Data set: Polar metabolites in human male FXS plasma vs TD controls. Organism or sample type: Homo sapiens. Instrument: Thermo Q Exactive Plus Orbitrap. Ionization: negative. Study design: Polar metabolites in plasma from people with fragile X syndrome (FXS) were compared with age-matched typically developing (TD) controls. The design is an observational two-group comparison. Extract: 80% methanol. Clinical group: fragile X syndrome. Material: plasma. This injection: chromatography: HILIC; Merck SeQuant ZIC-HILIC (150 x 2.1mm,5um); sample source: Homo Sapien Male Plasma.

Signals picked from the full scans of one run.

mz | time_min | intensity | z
197.957 | 7.49 | 1.2e5 | -
335.982 | 7.49 | 1.0e5 | -
293.891 | 7.49 | 9.2e4 | -
316.902 | 7.49 | 7.1e4 | -
275.047 | 7.49 | 6.7e4 | -
228.064 | 7.49 | 6.4e4 | -
287.912 | 7.52 | 6.7e5 | 1
310.902 | 7.52 | 6.5e5 | 1
198.954 | 7.52 | 6.3e5 | -
364.889 | 7.52 | 6.1e5 | 1
133.050 | 7.52 | 5.7e5 | -
146.866 | 7.52 | 5.0e5 | -
215.067 | 7.52 | 4.6e5 | -
144.869 | 7.52 | 4.4e5 | -
257.925 | 7.52 | 3.8e5 | -
311.912 | 7.52 | 3.7e5 | -
157.036 | 7.52 | 3.4e5 | -
268.902 | 7.52 | 3.1e5 | -
134.882 | 7.52 | 3.0e5 | -
346.891 | 7.52 | 2.7e5 | 1
370.869 | 7.52 | 2.4e5 | 1
275.935 | 7.52 | 2.3e5 | -
335.902 | 7.52 | 2.2e5 | -
257.036 | 7.52 | 2.0e5 | 1
197.022 | 7.52 | 1.8e5 | -
260.918 | 7.52 | 1.8e5 | -
148.863 | 7.52 | 1.8e5 | -
277.931 | 7.52 | 1.7e5 | 1
396.865 | 7.52 | 1.6e5 | 1
174.954 | 7.52 | 1.5e5 | -
146.045 | 7.52 | 1.4e5 | -
270.899 | 7.52 | 1.4e5 | -
78.958 | 7.52 | 1.2e5 | -
346.879 | 7.52 | 1.1e5 | 1
207.067 | 7.52 | 1.1e5 | -
279.039 | 7.52 | 9.6e4 | -
138.019 | 7.52 | 9.3e4 | -
247.040 | 7.52 | 9.1e4 | -
315.905 | 7.52 | 9.1e4 | -
278.929 | 7.52 | 8.4e4 | -
270.798 | 7.52 | 8.2e4 | -
269.901 | 7.52 | 7.2e4 | -
388.892 | 7.52 | 6.6e4 | -
264.781 | 7.52 | 6.5e4 | -
254.939 | 7.52 | 6.5e4 | -
270.110 | 7.52 | 6.5e4 | -
246.057 | 7.52 | 4.8e5 | 1
292.892 | 7.52 | 4.7e5 | -
284.049 | 7.52 | 4.2e5 | -
288.120 | 7.52 | 1.5e5 | -
290.906 | 7.52 | 1.5e5 | -
510.877 | 7.52 | 1.1e5 | 1
252.942 | 7.52 | 8.4e4 | -
442.867 | 7.52 | 8.1e4 | -
362.027 | 7.52 | 7.3e4 | -
162.842 | 7.54 | 6.2e5 | -
245.043 | 7.54 | 1.8e5 | -
187.097 | 7.54 | 1.4e5 | -
161.841 | 7.54 | 1.1e5 | -
333.916 | 7.54 | 9.6e4 | -
220.083 | 7.54 | 8.9e4 | -
267.035 | 7.54 | 8.9e4 | -
262.784 | 7.54 | 8.3e4 | -
294.888 | 7.54 | 7.9e4 | -
361.091 | 7.55 | 2.0e5 | 1
302.066 | 7.57 | 6.3e5 | 1
115.002 | 7.57 | 5.3e5 | -
191.019 | 7.57 | 4.2e5 | -
129.031 | 7.57 | 3.8e5 | -
363.023 | 7.57 | 2.9e5 | -
250.093 | 7.57 | 2.6e5 | -
326.065 | 7.57 | 2.4e5 | -
166.835 | 7.57 | 2.2e5 | -
116.034 | 7.57 | 2.0e5 | -
105.018 | 7.57 | 1.9e5 | -
178.061 | 7.57 | 1.2e5 | -
137.023 | 7.57 | 1.1e5 | -
140.034 | 7.57 | 1.1e5 | -
230.904 | 7.57 | 9.5e4 | -
268.801 | 7.57 | 9.1e4 | -
285.062 | 7.57 | 8.7e4 | -
159.844 | 7.57 | 8.7e4 | -
130.035 | 7.57 | 8.5e4 | -
153.030 | 7.57 | 8.0e4 | -
154.050 | 7.57 | 6.5e4 | -
152.034 | 7.57 | 6.5e4 | -
377.086 | 7.57 | 4.7e5 | 1
283.030 | 7.57 | 4.0e5 | -
236.078 | 7.57 | 6.5e4 | -
290.088 | 7.59 | 6.4e5 | 1
134.864 | 7.59 | 4.4e5 | -
319.007 | 7.59 | 3.6e5 | 1
137.035 | 7.59 | 3.5e5 | -
280.104 | 7.59 | 2.7e5 | 1
142.050 | 7.59 | 2.6e5 | -
136.891 | 7.59 | 2.6e5 | -
169.833 | 7.59 | 2.5e5 | -
136.862 | 7.59 | 2.0e5 | -
373.114 | 7.59 | 1.6e5 | 1
137.046 | 7.59 | 1.4e5 | -
166.061 | 7.59 | 1.2e5 | -
191.093 | 7.59 | 1.2e5 | -
120.019 | 7.59 | 1.2e5 | -
176.057 | 7.59 | 1.1e5 | -
282.034 | 7.59 | 1.0e5 | -
180.066 | 7.59 | 9.8e4 | -
113.034 | 7.59 | 8.8e4 | -
135.894 | 7.59 | 8.6e4 | -
167.057 | 7.59 | 6.8e4 | -
258.982 | 7.59 | 1.2e5 | -
321.083 | 7.59 | 8.2e4 | 1
131.035 | 7.61 | 7.2e5 | -
133.051 | 7.61 | 6.1e5 | -
214.072 | 7.61 | 4.0e5 | -
159.077 | 7.61 | 2.7e5 | -
164.046 | 7.61 | 1.6e5 | -
188.057 | 7.61 | 1.5e5 | -
260.980 | 7.61 | 1.4e5 | -
111.055 | 7.61 | 1.3e5 | -
230.068 | 7.61 | 1.3e5 | -
151.061 | 7.61 | 1.3e5 | -
162.077 | 7.61 | 1.2e5 | -
176.046 | 7.61 | 1.1e5 | -
132.019 | 7.61 | 1.1e5 | -
185.056 | 7.61 | 1.1e5 | -
102.018 | 7.61 | 1.1e5 | -
148.062 | 7.61 | 1.1e5 | -
185.046 | 7.61 | 1.0e5 | -
318.010 | 7.61 | 9.5e4 | -
107.037 | 7.61 | 9.3e4 | -
84.942 | 7.61 | 8.2e4 | -
74.991 | 7.61 | 7.6e4 | -
259.094 | 7.61 | 6.6e4 | -
232.083 | 7.62 | 2.1e5 | -
214.783 | 7.64 | 2.9e5 | -
216.780 | 7.64 | 2.9e5 | -
167.836 | 7.64 | 2.4e5 | -
212.785 | 7.64 | 1.6e5 | -
369.121 | 7.64 | 1.3e5 | 1
94.976 | 7.64 | 1.2e5 | -
135.066 | 7.64 | 1.1e5 | -
275.054 | 7.64 | 9.7e4 | -
215.056 | 7.64 | 7.8e4 | -
110.043 | 7.64 | 6.5e4 | -
217.036 | 7.66 | 3.8e5 | -
94.976 | 7.66 | 1.7e5 | -
174.066 | 7.66 | 1.6e5 | -
89.013 | 7.66 | 1.4e5 | -
155.035 | 7.66 | 1.2e5 | -
164.082 | 7.66 | 1.2e5 | -
109.028 | 7.66 | 9.5e4 | -
182.046 | 7.66 | 9.0e4 | -
212.057 | 7.66 | 7.3e4 | -
158.081 | 7.66 | 6.4e4 | -
96.976 | 7.69 | 7.1e5 | -
257.819 | 7.69 | 5.3e5 | -
255.822 | 7.69 | 4.6e5 | -
175.827 | 7.69 | 3.1e5 | -
259.816 | 7.69 | 1.7e5 | -
156.056 | 7.69 | 1.7e5 | -
119.060 | 7.69 | 1.6e5 | -
133.059 | 7.69 | 1.5e5 | -
172.051 | 7.69 | 1.2e5 | -
158.071 | 7.69 | 1.2e5 | -
96.008 | 7.69 | 1.1e5 | -
196.063 | 7.69 | 1.1e5 | -
221.842 | 7.69 | 8.7e4 | -
115.029 | 7.69 | 8.3e4 | -
144.019 | 7.69 | 7.8e4 | -
97.180 | 7.69 | 7.3e4 | -
93.033 | 7.71 | 5.6e5 | -
145.013 | 7.71 | 2.8e5 | -
178.822 | 7.71 | 1.3e5 | -
165.077 | 7.71 | 9.6e4 | -
118.003 | 7.71 | 7.9e4 | -
117.055 | 7.71 | 7.2e4 | -
215.049 | 7.71 | 7.0e4 | -
176.009 | 7.71 | 6.6e4 | -
295.007 | 7.73 | 4.7e5 | -
89.036 | 7.73 | 8.3e4 | -
276.997 | 7.73 | 6.8e4 | -
251.918 | 7.76 | 3.4e5 | -
255.912 | 7.76 | 2.4e5 | -
275.000 | 7.76 | 1.6e5 | -
251.953 | 7.76 | 1.1e5 | -
289.926 | 7.76 | 1.1e5 | -
123.901 | 7.76 | 9.6e4 | -
257.910 | 7.76 | 8.6e4 | -
370.987 | 7.76 | 6.6e4 | -
253.915 | 7.76 | 3.8e5 | -
143.070 | 7.78 | 1.1e5 | -
151.039 | 7.78 | 1.0e5 | -
212.020 | 7.78 | 1.0e5 | -
233.043 | 7.78 | 8.7e4 | -
294.014 | 7.78 | 8.3e4 | -
253.949 | 7.78 | 7.8e4 | -
287.929 | 7.78 | 7.1e4 | -
308.099 | 7.78 | 2.3e5 | 1
205.071 | 7.80 | 2.4e5 | -
295.102 | 7.80 | 1.2e5 | -
294.992 | 7.83 | 6.2e5 | 1
176.043 | 7.83 | 3.5e5 | -
298.988 | 7.83 | 3.0e5 | -
122.063 | 7.83 | 2.7e5 | -
72.008 | 7.83 | 1.8e5 | -
292.016 | 7.83 | 1.5e5 | -
161.008 | 7.83 | 1.1e5 | -
167.057 | 7.83 | 8.1e4 | -
340.071 | 7.83 | 7.8e4 | -
302.128 | 7.83 | 6.7e4 | -
248.065 | 7.83 | 6.7e4 | -
79.956 | 7.83 | 6.4e4 | -
331.114 | 7.83 | 4.8e5 | 1
91.029 | 7.85 | 7.4e5 | -
137.034 | 7.85 | 4.8e5 | -
95.012 | 7.85 | 3.6e5 | -
108.038 | 7.85 | 2.4e5 | -
328.028 | 7.85 | 2.0e5 | -
119.060 | 7.85 | 1.4e5 | -
203.056 | 7.85 | 1.1e5 | -
152.045 | 7.85 | 1.0e5 | -
166.061 | 7.85 | 8.7e4 | -
135.019 | 7.85 | 8.4e4 | -
138.030 | 7.85 | 7.4e4 | -
262.039 | 7.85 | 6.6e4 | -
227.068 | 7.86 | 6.6e4 | -
133.051 | 7.88 | 7.0e5 | -
80.964 | 7.88 | 5.9e5 | -
110.071 | 7.88 | 5.3e5 | -
172.062 | 7.88 | 3.8e5 | -
119.024 | 7.88 | 3.5e5 | -
133.040 | 7.88 | 2.9e5 | -
232.028 | 7.88 | 2.8e5 | -
196.062 | 7.88 | 2.2e5 | -
183.067 | 7.88 | 2.0e5 | -
203.093 | 7.88 | 2.0e5 | -
200.057 | 7.88 | 1.6e5 | -
406.005 | 7.88 | 1.6e5 | 1
316.115 | 7.88 | 1.5e5 | -
266.116 | 7.88 | 1.1e5 | -
251.105 | 7.88 | 1.1e5 | -
376.082 | 7.88 | 1.1e5 | -
223.073 | 7.88 | 1.1e5 | -
194.905 | 7.88 | 1.0e5 | -
217.083 | 7.88 | 9.3e4 | -
267.100 | 7.88 | 9.0e4 | -
122.071 | 7.88 | 8.1e4 | -
188.093 | 7.88 | 7.7e4 | -
307.103 | 7.88 | 7.4e4 | -
278.116 | 7.88 | 7.3e4 | -
239.069 | 7.88 | 7.2e4 | -
225.077 | 7.88 | 6.6e4 | -
155.045 | 7.88 | 6.5e4 | -
353.090 | 7.88 | 1.7e5 | -
155.058 | 7.90 | 4.2e5 | -
394.092 | 7.90 | 9.8e4 | 1
300.040 | 7.90 | 9.0e4 | -
141.979 | 7.90 | 8.2e4 | -
496.179 | 7.90 | 6.3e4 | -
139.983 | 7.92 | 6.9e5 | -
334.126 | 7.92 | 6.2e5 | 1
147.029 | 7.92 | 3.0e5 | -
196.072 | 7.92 | 2.5e5 | -
258.062 | 7.92 | 1.5e5 | 1
74.992 | 7.92 | 1.2e5 | -
157.086 | 7.92 | 1.1e5 | -
412.103 | 7.92 | 9.0e4 | -
215.056 | 7.92 | 8.0e4 | -
154.055 | 7.95 | 2.4e5 | -
153.030 | 7.95 | 1.6e5 | -
146.045 | 7.95 | 1.6e5 | -
127.039 | 7.95 | 1.1e5 | -
154.051 | 7.95 | 9.7e4 | -
140.071 | 7.97 | 1.7e5 | -
162.077 | 7.97 | 1.5e5 | -
170.081 | 7.97 | 8.6e4 | -
385.116 | 7.97 | 6.8e4 | -
283.114 | 7.97 | 1.9e5 | 1
283.102 | 7.97 | 6.5e4 | -
136.050 | 7.99 | 7.9e5 | -
95.012 | 7.99 | 5.8e5 | -
186.078 | 7.99 | 5.2e5 | -
81.044 | 7.99 | 4.5e5 | -
82.040 | 7.99 | 3.7e5 | -
135.049 | 7.99 | 3.4e5 | -
99.007 | 7.99 | 3.3e5 | -
229.083 | 7.99 | 2.8e5 | 1
108.055 | 7.99 | 2.3e5 | -
304.016 | 7.99 | 2.2e5 | -
112.039 | 7.99 | 2.0e5 | -
174.954 | 7.99 | 2.0e5 | -
150.030 | 7.99 | 1.8e5 | -
171.005 | 7.99 | 1.6e5 | -
178.072 | 7.99 | 1.5e5 | -
164.082 | 7.99 | 1.5e5 | -
138.030 | 7.99 | 1.3e5 | -
242.052 | 7.99 | 1.3e5 | -
213.077 | 7.99 | 1.2e5 | -
135.019 | 7.99 | 1.2e5 | -
212.093 | 7.99 | 1.2e5 | -
238.108 | 7.99 | 1.1e5 | -
199.073 | 7.99 | 1.0e5 | -
463.094 | 7.99 | 9.6e4 | 1
312.130 | 7.99 | 8.0e4 | -
149.035 | 7.99 | 7.8e4 | -
95.009 | 7.99 | 7.5e4 | -
304.027 | 7.99 | 6.8e4 | -
221.067 | 7.99 | 6.6e4 | -
310.125 | 8.00 | 3.6e5 | -
134.035 | 8.02 | 8.2e5 | -
148.051 | 8.02 | 8.0e5 | -
283.030 | 8.02 | 7.7e5 | 1
133.051 | 8.02 | 7.4e5 | -
112.050 | 8.02 | 7.0e5 | -
92.024 | 8.02 | 6.8e5 | -
159.067 | 8.02 | 6.2e5 | -
150.066 | 8.02 | 5.6e5 | -
72.992 | 8.02 | 5.5e5 | -
175.061 | 8.02 | 5.0e5 | -
359.120 | 8.02 | 4.9e5 | 1
202.073 | 8.02 | 4.2e5 | -
108.019 | 8.02 | 4.2e5 | -
187.062 | 8.02 | 4.1e5 | -
172.062 | 8.02 | 4.0e5 | -
124.050 | 8.02 | 4.0e5 | -
162.066 | 8.02 | 3.9e5 | -
144.056 | 8.02 | 3.7e5 | -
110.035 | 8.02 | 3.6e5 | -
160.051 | 8.02 | 3.3e5 | -
95.024 | 8.02 | 3.3e5 | -
149.045 | 8.02 | 3.2e5 | -
177.077 | 8.02 | 3.2e5 | -
190.073 | 8.02 | 3.2e5 | -
146.071 | 8.02 | 3.0e5 | -
173.957 | 8.02 | 2.9e5 | -
133.040 | 8.02 | 2.8e5 | -
239.023 | 8.02 | 2.8e5 | -
146.035 | 8.02 | 2.8e5 | -
119.024 | 8.02 | 2.8e5 | -
268.104 | 8.02 | 2.7e5 | -
196.062 | 8.02 | 2.6e5 | -
120.995 | 8.02 | 2.6e5 | -
164.046 | 8.02 | 2.5e5 | -
158.046 | 8.02 | 2.5e5 | -
255.047 | 8.02 | 2.5e5 | -
221.012 | 8.02 | 2.5e5 | -
201.077 | 8.02 | 2.4e5 | -
116.024 | 8.02 | 2.4e5 | -
138.066 | 8.02 | 2.3e5 | -
99.019 | 8.02 | 2.2e5 | -
94.003 | 8.02 | 2.1e5 | -
188.057 | 8.02 | 2.1e5 | -
123.019 | 8.02 | 1.9e5 | -
94.976 | 8.02 | 1.9e5 | -
349.162 | 8.02 | 1.9e5 | 1
161.082 | 8.02 | 1.8e5 | -
135.055 | 8.02 | 1.7e5 | -
239.105 | 8.02 | 1.7e5 | -
134.071 | 8.02 | 1.7e5 | -
119.060 | 8.02 | 1.7e5 | -
176.057 | 8.02 | 1.6e5 | -
120.019 | 8.02 | 1.6e5 | -
148.062 | 8.02 | 1.5e5 | -
226.073 | 8.02 | 1.5e5 | -
230.104 | 8.02 | 1.4e5 | -
174.066 | 8.02 | 1.4e5 | -
96.055 | 8.02 | 1.4e5 | -
220.101 | 8.02 | 1.4e5 | -
203.056 | 8.02 | 1.4e5 | -
243.099 | 8.02 | 1.3e5 | -
240.089 | 8.02 | 1.3e5 | -
94.992 | 8.02 | 1.3e5 | -
166.061 | 8.02 | 1.3e5 | -
190.061 | 8.02 | 1.3e5 | -
185.046 | 8.02 | 1.2e5 | -
98.035 | 8.02 | 1.2e5 | -
135.066 | 8.02 | 1.0e5 | -
182.056 | 8.02 | 1.0e5 | -
238.083 | 8.02 | 9.9e4 | -
180.041 | 8.02 | 9.6e4 | -
225.061 | 8.02 | 9.2e4 | -
137.046 | 8.02 | 9.0e4 | -
224.093 | 8.02 | 8.8e4 | -
167.057 | 8.02 | 8.6e4 | -
252.100 | 8.02 | 8.4e4 | -
115.028 | 8.02 | 8.2e4 | -
84.019 | 8.02 | 8.2e4 | -
285.110 | 8.02 | 8.2e4 | -
269.116 | 8.02 | 8.0e4 | -
231.099 | 8.02 | 7.8e4 | -
240.100 | 8.02 | 7.4e4 | -
371.098 | 8.02 | 7.3e4 | -
256.095 | 8.02 | 7.3e4 | -
221.154 | 8.02 | 6.9e4 | -
372.151 | 8.02 | 6.4e4 | -
282.111 | 8.02 | 6.3e4 | -
438.985 | 8.02 | 2.0e5 | -
523.060 | 8.02 | 7.2e4 | -
169.097 | 8.04 | 5.1e5 | -
118.979 | 8.04 | 4.8e5 | -
